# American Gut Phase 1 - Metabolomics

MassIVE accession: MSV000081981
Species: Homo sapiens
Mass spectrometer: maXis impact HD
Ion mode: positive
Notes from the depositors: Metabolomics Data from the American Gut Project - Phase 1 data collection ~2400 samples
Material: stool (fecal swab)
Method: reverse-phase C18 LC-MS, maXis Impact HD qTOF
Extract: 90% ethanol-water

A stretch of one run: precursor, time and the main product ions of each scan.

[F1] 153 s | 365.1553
365.1564 622
363.1617 999
305.1562 162

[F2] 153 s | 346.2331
344.2280 58
329.2058 62
328.2030 296
327.2003 999
283.1742 32
239.1481 39
221.1375 43
183.0765 89
178.1144 26
177.1110 182
134.0881 40
133.0848 451
90.0626 33
89.0589 504

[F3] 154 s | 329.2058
329.2050 52
327.2002 999
283.1745 81
239.1487 95
221.1381 82
195.1212 29
178.1143 43
177.1108 451
134.0880 101
133.0847 967
107.0696 25
90.0620 70
89.0590 998
87.0439 32

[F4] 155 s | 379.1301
379.1328 209
377.1402 999
319.1350 150

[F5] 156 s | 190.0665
190.0662 999
181.0376 46
179.0282 16
168.0577 52
167.9777 21
166.9853 26
161.0625 297
160.9893 20
155.0495 33
149.9527 16
148.0545 115
146.0378 20
139.0509 188
135.0301 20
132.9709 29
126.9527 26
126.0452 117
121.9750 21
117.0469 36
116.9657 19
107.0634 25

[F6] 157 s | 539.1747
539.1735 999
490.1838 19
465.1984 16
442.2087 25
439.2341 38
438.2333 29
437.2372 44
435.2375 23
420.2290 44
419.2255 207
388.1165 16
370.0439 24
345.0707 23
262.0847 21
257.0622 17
254.8780 18
237.0615 16
234.0715 17
205.0316 20
194.9629 19
175.0559 19
142.9380 30

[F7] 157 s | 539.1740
539.1762 999
537.1820 28
520.6648 17
479.4158 17
453.0404 18
439.2450 28
438.2468 23
437.2347 33
419.2294 103
398.0891 27
378.1633 25
377.1475 27
316.0956 19
283.8077 23
249.0123 16
243.0959 18
239.0860 27
199.0794 20
187.0636 21
177.1226 17
159.1208 17
141.0932 21

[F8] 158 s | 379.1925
379.1959 466
377.2184 44
377.1407 999
357.1643 33
355.6533 31
335.0187 27
320.1322 50
319.1380 329
314.7783 34
247.1295 26
236.1546 28
234.1064 27
232.9188 30
223.0187 27
204.9670 28
182.0768 41
180.1008 28
176.0080 33
171.1227 26
164.1111 27
148.0405 29
143.1209 33

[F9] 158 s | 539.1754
539.1744 999
537.1943 78
536.2272 52
523.2407 61
439.2421 90
425.1642 69
422.1271 83
419.2108 60
393.2014 56
378.1406 58
377.1421 171
369.9532 56
359.1153 58
318.9346 54
315.0925 56
274.8654 54
265.9070 61
243.0970 123
216.0740 78
214.1350 54
200.0833 50
172.0876 52

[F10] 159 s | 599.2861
599.2902 999
597.2166 103
519.2151 48
477.0672 50
457.1839 59
438.2420 67
437.2329 71
402.7257 46
311.0501 46
310.1767 67
309.1655 84
309.0963 65
305.1358 73
283.1229 63
277.0905 46
268.8753 55
259.9100 46
233.0666 86
205.0898 94
181.0471 48
154.0916 53
124.0748 52

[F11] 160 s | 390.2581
388.2538 150
373.2316 40
372.2307 231
371.2266 999
327.1995 31
283.1742 28
221.1366 43
205.0895 83
177.1111 202
134.0883 23
133.0847 345
89.0589 331

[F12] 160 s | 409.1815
409.1822 999
407.1874 544
349.1819 134
306.8543 11
277.1003 13
213.0767 25
212.0835 29

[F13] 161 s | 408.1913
408.1923 999
350.1858 101
349.1829 539

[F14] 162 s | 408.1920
408.1919 999
350.1847 87
349.1826 521

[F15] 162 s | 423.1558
423.1584 439
421.1669 999
365.1501 23
364.1628 28
363.1621 170
305.1575 30
207.0517 24
189.0419 20

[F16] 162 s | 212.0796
212.0801 999
207.0555 23
205.0167 23
193.1229 24
190.0645 27
189.0413 22
184.0792 18
183.0773 187
181.0641 22
174.0702 36
168.0541 37
163.0255 50
161.0628 154
159.0510 20
152.0571 20
148.0518 21
146.0409 46
145.0183 30
139.0496 80
126.0431 26
117.0371 50
104.0311 20

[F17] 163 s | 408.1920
408.1911 999
350.1868 87
349.1823 556

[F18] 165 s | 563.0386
425.1815 42
425.0038 38
422.9630 37
416.2574 39
415.2512 79
371.2223 59
295.0114 105
294.0081 55
293.1319 64
293.0992 37
293.0648 51
293.0124 999
292.9650 35
287.1478 66
249.0872 47
239.1507 41
233.1294 40
207.0560 35
160.9890 34
156.0119 50
133.0813 50
89.0626 38

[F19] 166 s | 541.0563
539.2646 21
511.6161 23
415.2536 24
376.2328 29
325.0657 21
273.0251 112
272.0322 191
271.0307 999
233.0640 24
228.1071 66
227.1031 192
205.0876 33
183.0786 24
162.0675 22
158.0079 43
157.0151 39
156.0104 534
92.0480 28

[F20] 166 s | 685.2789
417.2617 25
416.2561 206
415.2531 999
271.0321 120
221.1354 32
177.1112 83
156.0101 90
133.0850 223
89.0588 163

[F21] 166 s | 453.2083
453.2095 999
451.2134 337
439.2209 8
416.6659 8
394.2241 10
393.2112 49
390.2583 7
365.1533 7
340.0780 8
307.1472 7
306.1797 7
287.1422 7
265.9255 7
259.1024 8
251.0767 13
222.0425 11
213.0579 7
175.0952 8
174.0604 9
162.1223 7

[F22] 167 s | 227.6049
225.0659 44
207.0524 343
205.0895 999
189.0420 282
187.0323 63
183.0771 541
181.0387 90
174.0733 89
163.0271 207
161.0650 513
148.0554 106
145.0159 258
139.0511 132
126.0432 92

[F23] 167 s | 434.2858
432.2802 311
417.2602 46
416.2569 222
415.2533 999
371.2252 34
327.2006 28
265.1635 29
227.1036 75
221.1368 66
178.1141 22
177.1111 189
134.0886 29
133.0848 377
89.0590 360

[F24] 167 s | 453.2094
453.2132 112
451.2143 999
394.2122 26
393.2094 125

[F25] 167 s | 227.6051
225.1250 59
209.1192 64
208.0903 64
207.0521 408
206.0882 100
205.0920 999
197.0892 50
189.0423 549
187.0286 55
183.0765 707
181.0370 130
174.0703 130
163.0258 547
161.0631 785
161.0135 52
145.0172 247
142.9977 55
139.0515 215
119.0007 83

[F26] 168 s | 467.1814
467.1836 868
465.1938 999
409.1756 22
408.1870 27
407.1882 170
365.1552 24
349.1843 56
251.0789 23
233.0696 56
207.0518 22
189.0415 39
145.0162 30

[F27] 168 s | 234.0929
234.0927 999
207.0533 22
206.0986 17
205.0898 141
205.0200 22
196.0845 21
189.0410 47
183.0774 169
181.0591 58
181.0382 22
174.0695 42
161.0632 199
160.0436 22
159.0471 32
152.0608 27
148.0528 19
147.0361 27
146.0412 54
145.0188 19
139.0481 44
130.0432 21
126.0433 19

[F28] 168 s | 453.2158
453.2173 58
451.2144 999
394.2121 22
393.2084 119

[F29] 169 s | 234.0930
234.0929 999
219.2046 22
211.2570 23
205.0896 232
201.0807 28
196.0850 51
195.0803 38
190.0699 30
189.0443 34
183.0760 271
181.0429 37
174.0741 79
168.0517 54
163.0240 31
161.0648 169
159.0472 59
152.0549 35
148.0540 31
139.0475 44
133.0168 21
130.0476 22
83.0093 31

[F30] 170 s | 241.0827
241.0836 999
212.0818 195
207.0527 38
203.0734 116
195.0657 31
190.0662 90
183.0798 31
181.0585 105
177.0490 32
168.0547 223
161.0640 198
159.0476 86
155.0455 39
154.0294 66
152.0588 37
146.0380 161
139.0508 91
133.0153 52
126.0434 35
124.0275 31
115.0057 41
103.0375 29

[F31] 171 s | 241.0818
241.0829 999
226.1509 58
221.0783 68
203.0734 110
191.0732 106
190.0614 93
183.0796 226
181.0600 118
174.0743 83
168.0539 60
161.0618 126
159.0496 124
155.0451 62
154.0262 77
146.0402 77
142.0619 58
138.0339 85
138.0095 62
133.0175 73
131.0635 62
126.0413 62
86.0943 62

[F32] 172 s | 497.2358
497.2350 999
495.3030 51
495.2456 11
495.1914 7
484.1447 6
466.2705 9
452.2541 9
445.4957 6
437.2339 12
311.1638 9
307.0387 6
277.0991 12
262.1696 6
253.0771 5
233.0685 15
225.0657 6
205.0289 6
189.0432 8
173.9988 5
160.0520 6
112.1104 9

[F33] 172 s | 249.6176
234.0678 36
233.0685 386
227.1027 999
225.0661 45
219.0791 39
208.0565 45
207.0527 319
205.0893 302
204.0860 34
196.0859 133
189.0432 253
183.0770 311
181.0387 72
174.0720 108
163.0254 202
161.0635 299
152.0591 42
148.0570 39
145.0154 197
139.0520 92
126.0462 36
89.0595 47

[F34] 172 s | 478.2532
476.3059 533
461.2853 48
460.2830 235
459.2795 999
415.2519 39
371.2267 28
309.1899 25
265.1636 46
249.1160 107
221.1378 79
178.1149 21
177.1109 205
134.0883 24
133.0850 363
89.0589 308
87.0434 21

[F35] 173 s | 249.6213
233.0686 392
231.0551 74
227.1033 999
225.0868 62
225.0637 102
218.0958 97
207.0537 324
205.0896 416
196.0862 98
189.0415 357
187.0217 39
183.0774 352
181.0359 93
163.0272 303
161.0649 282
160.0562 38
146.0193 43
145.0176 166
139.0500 116
89.0605 54

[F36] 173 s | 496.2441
496.2451 999
438.2379 117
437.2348 562

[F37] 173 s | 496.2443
496.2444 999
438.2388 110
437.2350 627

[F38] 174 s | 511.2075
511.2089 999
509.2203 674
509.1526 19
452.2167 44
451.2143 112
393.2105 23
277.0961 23
251.0808 18
233.0661 32
231.0536 17
207.0536 38
189.0397 27

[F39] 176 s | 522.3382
522.3387 51
520.3323 877
505.3122 46
504.3098 225
503.3059 999
459.2784 26
353.2161 21
309.1886 31
271.1298 39
265.1633 44
221.1372 80
177.1110 208
134.0887 38
133.0848 488
131.0691 24
90.0622 28
89.0589 493
87.0434 33

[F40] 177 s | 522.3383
522.3376 45
520.3325 908
505.3122 55
504.3097 222
503.3060 999
459.2798 28
415.2530 21
353.2186 24
309.1885 30
271.1296 149
265.1619 44
221.1367 87
178.1142 23
177.1107 214
134.0881 42
133.0849 539
131.0694 27
90.0623 23
89.0589 524
87.0434 35

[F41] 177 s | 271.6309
252.0841 49
251.0773 445
249.1161 999
234.0735 56
233.0672 494
227.1031 360
218.0979 154
207.0539 383
205.0889 129
196.0842 129
189.0428 231
187.0269 56
183.0764 202
181.0349 74
174.0728 204
163.0262 291
161.0642 260
152.0591 137
145.0165 311
142.9990 57
139.0485 65
89.0583 84

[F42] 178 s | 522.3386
522.3384 53
520.3327 927
505.3113 54
504.3096 222
503.3063 999
459.2801 33
415.2531 20
353.2162 24
309.1899 41
271.1294 76
265.1641 46
221.1373 75
177.1109 230
134.0884 31
133.0848 458
89.0589 454
87.0434 33

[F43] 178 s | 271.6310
262.1297 46
252.0807 62
251.0787 239
250.1203 58
249.1161 999
240.1096 66
233.0686 402
228.1092 55
227.1036 422
218.1003 121
207.0524 424
205.0920 209
196.0864 174
189.0435 262
183.0759 183
181.0376 63
174.0712 117
163.0250 191
161.0637 220
145.0156 273
139.0501 69
89.0591 47

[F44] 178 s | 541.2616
541.2668 159
539.2672 999
482.2632 25
481.2621 114

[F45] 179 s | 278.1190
278.1183 999
251.0818 59
249.1163 45
233.0702 66
227.1034 71
207.0525 79
205.0895 111
203.0738 53
196.0870 39
183.0771 72
181.0599 67
174.0704 75
168.0535 126
163.0269 35
161.0621 37
160.0459 34
159.0488 40
155.0456 58
147.0352 34
146.0406 97
145.0173 45
120.0791 37

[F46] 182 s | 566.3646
566.3636 59
564.3588 999
549.3382 49
548.3360 165
547.3322 701
309.1895 28
293.1435 48
265.1629 30
221.1368 52
177.1108 155
134.0882 26
133.0849 364
89.0589 340
87.0431 28

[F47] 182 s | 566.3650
566.3651 62
564.3589 999
549.3377 36
548.3350 156
547.3319 657
309.1900 22
293.1425 87
265.1638 27
221.1367 47
177.1106 156
134.0880 26
133.0850 360
89.0589 375
87.0430 29

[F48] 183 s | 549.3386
549.3376 67
547.3325 999
503.3059 56
459.2795 38
415.2523 24
397.2446 26
371.2260 25
353.2159 52
327.2005 30
309.1894 67
283.1739 27
265.1637 100
221.1374 186
178.1145 48
177.1109 542
175.0955 49
134.0882 61
133.0848 845
131.0692 43
90.0624 27
89.0589 597
87.0432 50

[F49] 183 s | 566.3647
566.3652 52
564.3589 999
549.3381 43
548.3351 167
547.3323 688
309.1895 23
293.1418 31
265.1643 29
221.1372 47
177.1111 150
134.0879 26
133.0848 330
89.0589 313
87.0431 30

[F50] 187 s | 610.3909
610.3909 71
608.3854 999
593.3661 34
592.3625 134
591.3588 479
315.1564 26
309.1893 21
265.1631 22
221.1366 43
177.1110 114
133.0850 246
89.0589 216
87.0431 24

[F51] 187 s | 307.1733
307.1687 400
269.1143 63
256.1039 61
225.0883 56
221.1393 181
219.0809 84
193.0582 74
188.1024 220
177.1102 195
177.0569 62
168.0523 61
166.0901 446
165.0737 56
164.0707 85
159.0457 55
146.0399 97
144.0749 266
138.0903 73
133.0825 347
90.0617 96
89.0579 999
87.0449 59

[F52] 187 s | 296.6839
265.1624 30
221.1376 68
199.1262 23
178.1136 27
177.1107 338
175.0934 21
168.1036 52
164.0995 36
155.0985 193
151.0963 26
146.0927 143
142.0897 35
134.0894 50
133.0846 887
124.0800 286
111.0722 45
102.0668 288
91.0745 22
90.0639 48
89.0587 999
87.0431 39
80.0542 228

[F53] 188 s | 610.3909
610.3910 61
608.3855 999
593.3643 33
592.3613 124
591.3588 447
315.1559 24
221.1370 37
177.1107 114
134.0880 21
133.0848 310
89.0589 292
87.0432 28

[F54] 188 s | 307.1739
305.1568 95
263.1055 44
249.0983 54
247.1101 44
241.1214 54
225.0969 52
221.1360 179
219.0796 53
210.1156 55
188.1020 196
178.1106 108
177.1105 330
175.0548 61
168.0519 56
166.0891 580
144.0760 453
143.0441 40
133.0847 637
113.0946 54
90.0627 92
89.0591 999
79.0568 42

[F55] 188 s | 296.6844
221.1385 67
199.1243 37
195.1167 29
178.1134 23
177.1115 320
164.1031 40
155.0986 215
146.0942 77
142.0933 24
134.0909 27
133.0848 860
124.0794 300
111.0722 38
102.0666 271
90.0607 46
89.0587 999
87.0430 37
80.0541 133

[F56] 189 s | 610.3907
610.3911 64
608.3859 999
593.3631 29
592.3623 112
591.3593 447
221.1370 39
177.1111 119
133.0848 270
89.0589 237
87.0435 28

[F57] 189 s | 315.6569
315.6588 999
293.1429 345
284.1369 30
277.0945 122
271.1297 102
251.0780 148
240.1069 49
233.0692 132
218.1001 67
210.1161 79
207.0511 84
196.0827 43
189.0429 106
177.1114 27
166.0888 68
163.0255 40
161.0625 46
145.0165 88
144.0771 72
105.0327 30
89.0582 158
87.0428 33

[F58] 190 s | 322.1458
322.1461 999
303.1974 68
293.1391 40
285.1883 45
277.0995 34
271.1300 154
269.1103 57
267.1734 64
233.0667 108
227.1028 36
203.0726 82
196.0811 52
181.0629 89
177.0613 59
168.0537 69
161.0604 36
160.0456 42
159.0470 63
152.0596 37
146.0411 123
145.0179 57
89.0568 39

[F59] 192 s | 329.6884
329.6906 56
307.1736 25
283.1721 29
265.1639 31
232.1283 41
222.1421 21
221.1376 92
217.0994 27
210.1146 77
188.1032 349
181.0609 43
177.1117 232
173.0768 34
166.0895 611
144.0763 564
135.1022 22
134.0888 40
133.0852 659
122.0647 39
90.0619 64
89.0590 999
87.0431 39

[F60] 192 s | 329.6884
309.1922 38
307.1805 20
283.1765 40
232.1277 80
225.0898 20
221.1363 72
217.1066 20
210.1151 73
188.1020 258
181.0624 24
177.1121 220
173.0762 23
166.0891 434
144.0758 500
134.0907 30
133.0837 390
122.0634 27
89.0590 999
87.0429 24
